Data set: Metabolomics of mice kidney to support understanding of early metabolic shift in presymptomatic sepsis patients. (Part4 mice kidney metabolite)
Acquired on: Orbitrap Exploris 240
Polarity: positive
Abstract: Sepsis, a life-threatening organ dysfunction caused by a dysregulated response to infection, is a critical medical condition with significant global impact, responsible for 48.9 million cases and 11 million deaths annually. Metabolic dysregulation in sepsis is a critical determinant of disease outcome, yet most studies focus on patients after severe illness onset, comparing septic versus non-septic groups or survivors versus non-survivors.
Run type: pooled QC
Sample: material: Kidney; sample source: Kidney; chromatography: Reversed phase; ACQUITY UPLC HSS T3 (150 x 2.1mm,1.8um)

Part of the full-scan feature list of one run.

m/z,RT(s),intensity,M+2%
170.154,471,8.0e5,-
237.157,471,6.8e5,-
100.076,471,3.0e5,-
317.244,471,6.1e5,-
308.171,471,5.0e5,-
237.147,471,5.0e5,-
102.091,471,4.1e5,-
104.963,472,2.9e5,-
264.873,472,2.6e5,-
174.992,473,1.6e6,-
348.990,473,6.9e5,-
350.987,473,6.5e5,-
98.984,473,6.0e5,-
254.994,473,5.6e5,-
176.989,473,5.6e5,-
268.238,473,2.3e5,-
534.255,473,9.7e5,-
244.206,473,3.1e5,-
314.850,473,3.1e5,-
197.154,475,3.2e5,-
266.139,475,9.3e5,-
210.185,475,2.5e5,-
202.180,476,7.6e5,-
242.212,476,4.5e5,-
248.128,476,2.8e5,-
620.292,477,9.3e5,-
225.149,478,1.6e6,-
396.274,478,3.3e5,-
81.070,479,1.4e6,-
139.148,479,1.2e6,-
177.127,479,9.4e5,-
179.107,479,8.5e5,-
309.204,479,7.7e5,-
135.080,479,6.3e5,-
97.101,479,5.5e5,-
187.148,479,3.6e5,-
277.178,479,3.3e5,-
223.169,479,3.1e5,-
675.677,479,2.8e5,-
205.159,479,2.8e5,-
427.317,479,2.6e5,-
371.241,481,1.3e6,-
225.196,481,1.3e6,-
209.154,481,1.2e6,-
228.269,481,7.5e5,-
285.206,481,3.0e5,-
267.195,481,2.7e5,-
181.122,481,2.6e5,-
307.188,481,2.6e5,-
213.149,481,2.5e5,-
376.298,481,1.3e6,-
295.190,481,4.1e5,-
490.265,481,3.8e5,-
339.214,481,2.7e5,-
297.242,481,2.4e5,-
313.077,482,3.6e5,-
198.185,483,6.1e5,-
369.384,483,4.1e5,-
361.327,483,1.4e6,-
288.290,483,1.1e6,-
227.201,484,7.1e5,-
384.275,484,3.8e5,-
302.269,485,1.6e6,-
437.194,485,9.0e5,-
119.086,485,8.2e5,-
446.254,485,6.1e5,-
381.298,485,5.3e5,-
173.154,485,3.8e5,-
184.170,485,3.5e5,-
460.270,485,3.3e5,-
319.175,485,3.1e5,-
251.173,485,2.5e5,-
249.206,485,1.5e6,-
219.138,485,9.1e5,-
620.364,485,4.2e5,-
254.212,485,3.9e5,-
271.188,485,3.4e5,-
87.077,486,2.5e5,-
230.248,487,7.5e5,-
217.122,487,4.9e5,-
214.253,487,4.8e5,-
225.128,487,4.2e5,-
331.217,487,4.0e5,-
283.188,487,3.4e5,-
189.112,488,8.0e5,-
129.055,488,7.5e5,-
430.347,488,6.8e5,-
377.301,488,4.0e5,-
253.180,488,3.9e5,-
143.070,488,3.8e5,-
111.044,488,2.9e5,-
209.154,488,1.6e6,-
249.146,488,9.5e5,-
706.328,488,5.2e5,-
135.117,488,4.2e5,-
177.127,488,3.7e5,-
200.237,488,3.6e5,-
253.141,488,3.2e5,-
153.127,488,3.1e5,-
149.132,488,2.8e5,-
382.837,488,2.5e5,-
244.191,488,2.5e5,-
221.117,489,1.4e6,-
278.209,489,1.3e6,-
135.080,489,1.2e6,-
290.269,489,1.2e6,-
277.180,489,9.9e5,-
310.235,489,9.5e5,-
149.096,489,5.6e5,-
304.894,489,5.1e5,-
201.127,489,4.7e5,-
294.206,489,4.1e5,-
219.174,489,2.5e5,-
387.193,490,4.6e5,-
347.125,492,1.4e6,-
223.075,492,3.6e5,-
311.128,493,5.1e5,-
363.100,493,2.5e5,-
327.216,493,2.4e5,-
356.186,493,2.4e5,-
230.248,494,5.2e5,-
149.023,494,1.4e6,-
177.055,494,7.1e5,-
163.039,494,5.3e5,-
237.079,494,4.8e5,-
251.127,494,4.1e5,-
129.127,494,3.2e5,-
601.375,495,1.7e6,-
623.388,495,1.3e6,-
239.162,495,1.0e6,-
667.414,495,7.0e5,-
263.081,495,5.3e5,-
203.143,495,4.5e5,-
217.143,495,2.3e5,-
579.362,496,2.0e6,-
535.837,496,1.2e6,-
111.117,496,8.6e5,-
229.143,496,8.2e5,-
304.300,496,7.5e5,-
513.322,496,1.8e6,-
337.075,496,1.8e6,-
315.093,496,1.4e6,-
224.062,496,1.3e6,-
299.062,496,1.1e6,-
469.296,496,1.1e6,-
332.120,496,9.4e5,-
225.061,496,9.2e5,-
491.811,496,8.3e5,-
447.283,496,8.1e5,-
298.082,496,7.7e5,-
299.079,496,5.7e5,-
430.888,496,5.4e5,-
432.885,496,4.2e5,-
876.532,496,3.4e5,-
225.043,496,3.4e5,-
452.870,496,2.6e5,-
288.290,497,1.5e6,-
288.253,497,1.3e6,-
744.453,497,5.5e5,-
832.506,497,4.0e5,-
290.209,497,2.8e5,-
268.227,498,6.3e5,-
700.427,498,4.8e5,-
656.401,498,4.0e5,-
251.200,498,2.5e5,-
667.414,499,8.6e5,-
325.201,499,5.5e5,-
185.154,499,4.4e5,-
689.427,499,4.3e5,-
337.271,499,3.8e5,-
567.364,499,3.5e5,-
167.143,499,3.0e5,-
711.441,499,2.7e5,-
267.157,499,2.7e5,-
645.401,500,1.4e6,-
682.290,500,5.6e5,-
279.195,500,2.5e5,-
249.183,500,1.4e6,-
209.190,500,9.8e5,-
191.179,500,8.8e5,-
135.117,500,4.3e5,-
153.127,500,3.5e5,-
310.201,501,6.8e5,-
315.157,501,3.1e5,-
294.206,502,1.0e6,-
876.532,502,9.1e5,-
920.559,502,6.8e5,-
221.117,502,5.6e5,-
272.258,502,3.9e5,-
964.585,502,3.6e5,-
460.781,502,2.9e5,-
277.180,502,2.6e5,-
307.248,502,2.6e5,-
788.480,502,1.7e6,11
231.159,502,1.5e6,-
425.270,502,1.5e6,-
832.506,502,1.4e6,-
175.096,502,7.6e5,-
403.257,502,7.0e5,-
101.023,502,4.7e5,-
119.034,502,4.5e5,-
269.173,502,3.0e5,-
416.757,502,2.7e5,-
392.243,502,2.7e5,-
612.375,503,1.7e6,-
568.348,503,1.3e6,-
524.322,503,9.3e5,-
297.204,503,6.8e5,-
436.270,503,4.1e5,-
189.073,504,1.5e6,-
480.296,504,6.5e5,-
309.206,504,1.7e6,-
367.257,505,4.4e5,-
330.228,506,3.4e5,-
296.222,506,2.6e5,-
86.060,506,2.6e5,-
239.164,506,2.0e6,-
205.159,506,8.2e5,-
183.102,506,4.8e5,-
256.191,506,4.0e5,-
135.080,506,3.7e5,-
165.091,506,2.7e5,-
310.201,507,7.8e5,-
368.301,507,4.4e5,-
198.185,508,1.2e6,-
331.188,508,1.0e6,-
301.249,508,6.2e5,-
253.143,508,2.9e5,-
291.196,509,1.0e6,-
165.055,509,3.3e5,-
365.278,509,7.8e5,-
240.232,509,3.6e5,-
186.185,510,3.1e5,-
280.248,511,7.7e5,-
263.222,511,4.7e5,-
315.136,511,4.0e5,-
354.285,512,2.0e6,-
203.107,512,1.7e6,-
221.117,512,1.2e6,-
238.144,512,5.9e5,-
294.206,512,3.9e5,-
320.243,512,3.7e5,-
230.211,512,3.5e5,-
253.214,513,2.4e5,-
235.169,517,1.2e6,-
256.300,517,8.7e5,-
267.157,520,9.0e5,-
189.112,520,6.7e5,-
129.055,520,6.0e5,-
101.060,520,3.0e5,-
337.235,521,5.7e5,-
297.243,521,5.5e5,-
279.232,521,5.0e5,-
332.280,521,4.5e5,-
315.253,521,2.8e5,-
315.264,522,7.2e5,-
382.296,522,4.9e5,-
288.253,524,3.3e5,-
87.083,525,3.5e5,-
698.264,525,2.6e5,-
212.201,525,4.8e5,-
219.174,525,4.5e5,-
279.204,525,4.2e5,-
98.984,525,3.9e5,-
353.266,525,3.3e5,-
163.075,525,3.2e5,-
161.096,526,4.5e5,-
177.127,526,3.4e5,-
94.180,528,1.2e6,-
457.358,528,7.5e5,-
107.587,528,5.9e5,-
513.244,528,5.0e5,-
638.952,528,3.9e5,-
497.273,528,3.8e5,-
118.979,528,2.4e5,-
91.738,529,2.1e6,-
376.293,529,2.0e6,-
540.269,529,1.9e6,-
93.628,529,1.4e6,-
93.853,529,1.2e6,-
213.148,529,8.2e5,-
203.086,529,7.9e5,-
824.627,529,7.5e5,-
843.768,529,7.2e5,-
412.335,529,6.9e5,-
646.436,529,6.8e5,-
503.290,529,6.2e5,-
846.610,529,6.1e5,-
94.292,529,6.1e5,-
869.601,529,5.3e5,-
684.888,529,4.1e5,-
901.533,529,3.7e5,-
210.668,529,3.2e5,-
91.736,529,2.9e5,-
509.389,529,2.7e5,-
116.986,529,2.6e5,-
93.964,529,2.4e5,-
467.239,529,2.1e6,-
315.301,529,1.5e6,-
413.320,529,1.1e6,-
657.428,529,6.8e5,-
394.303,529,6.8e5,-
581.233,529,6.7e5,-
316.321,529,6.7e5,-
868.657,529,6.4e5,-
80.049,529,4.8e5,-
613.169,529,4.7e5,-
474.354,529,4.6e5,-
499.264,529,3.5e5,-
840.644,529,3.3e5,-
341.277,529,2.9e5,-
174.128,529,2.4e5,-
444.362,530,1.4e6,-
451.276,530,1.4e6,-
778.598,530,1.1e6,-
267.172,530,5.3e5,-
257.211,531,1.5e6,-
310.311,531,1.2e6,-
366.285,531,7.8e5,-
349.258,531,6.5e5,-
248.258,531,5.8e5,-
310.201,531,3.0e5,-
387.214,531,6.8e5,-
239.070,531,2.9e5,-
335.126,532,1.2e6,-
163.039,533,1.6e6,-
266.209,533,1.4e6,-
265.216,533,5.9e5,-
195.102,533,5.1e5,-
332.293,533,3.5e5,-
269.248,533,5.4e5,-
223.096,533,3.6e5,-
381.298,534,3.8e5,-
309.119,534,2.3e5,-
361.222,535,1.8e6,-
383.204,535,8.9e5,-
143.070,535,2.7e5,-
378.249,535,2.4e5,-
129.055,536,6.6e5,-
281.173,536,4.1e5,-
203.128,536,4.0e5,-
223.064,537,1.5e6,-
222.183,537,1.5e6,-
167.055,537,9.7e5,-
371.101,537,9.4e5,-
298.082,537,7.0e5,-
299.079,537,5.3e5,-
299.062,537,5.1e5,-
149.045,537,3.7e5,-
411.094,537,3.7e5,-
181.071,537,2.9e5,-
163.060,537,2.6e5,-
308.936,537,2.3e5,-
317.115,538,4.4e5,-
181.049,538,3.9e5,-
233.211,539,4.5e5,-
359.291,539,3.2e5,-
332.331,540,2.9e5,-
698.265,540,2.4e5,-
185.117,540,2.1e6,-
129.055,540,4.7e5,-
217.143,540,3.1e5,-
399.235,541,7.9e5,-
359.243,541,3.2e5,-
277.237,541,2.5e5,-
245.100,541,2.3e5,-
87.077,542,2.5e5,-
271.227,542,1.4e6,-
285.242,542,7.7e5,-
275.258,542,6.5e5,-
292.285,542,6.1e5,-
355.215,542,3.7e5,-
191.085,544,1.8e6,-
275.222,544,7.0e5,-
233.190,544,1.7e6,-
392.281,544,4.7e5,-
357.245,544,4.0e5,-
415.248,544,3.1e5,-
135.080,544,2.3e5,-
380.301,545,2.0e6,-
719.492,545,6.7e5,-
397.237,545,6.1e5,-
406.297,545,2.5e5,-
727.478,546,2.9e5,-
297.082,547,6.3e5,-
321.167,547,6.1e5,-
382.837,547,2.5e5,-
200.201,548,1.2e6,-
421.323,548,9.4e5,-
363.320,548,7.6e5,-
163.112,548,2.9e5,-
423.242,550,6.5e5,-
467.205,550,3.4e5,-
791.981,550,3.0e5,-
130.159,550,2.9e5,-
749.668,550,2.8e5,-
336.311,550,2.0e6,-
443.205,550,1.9e6,-
421.223,550,9.7e5,-
416.268,550,7.9e5,-
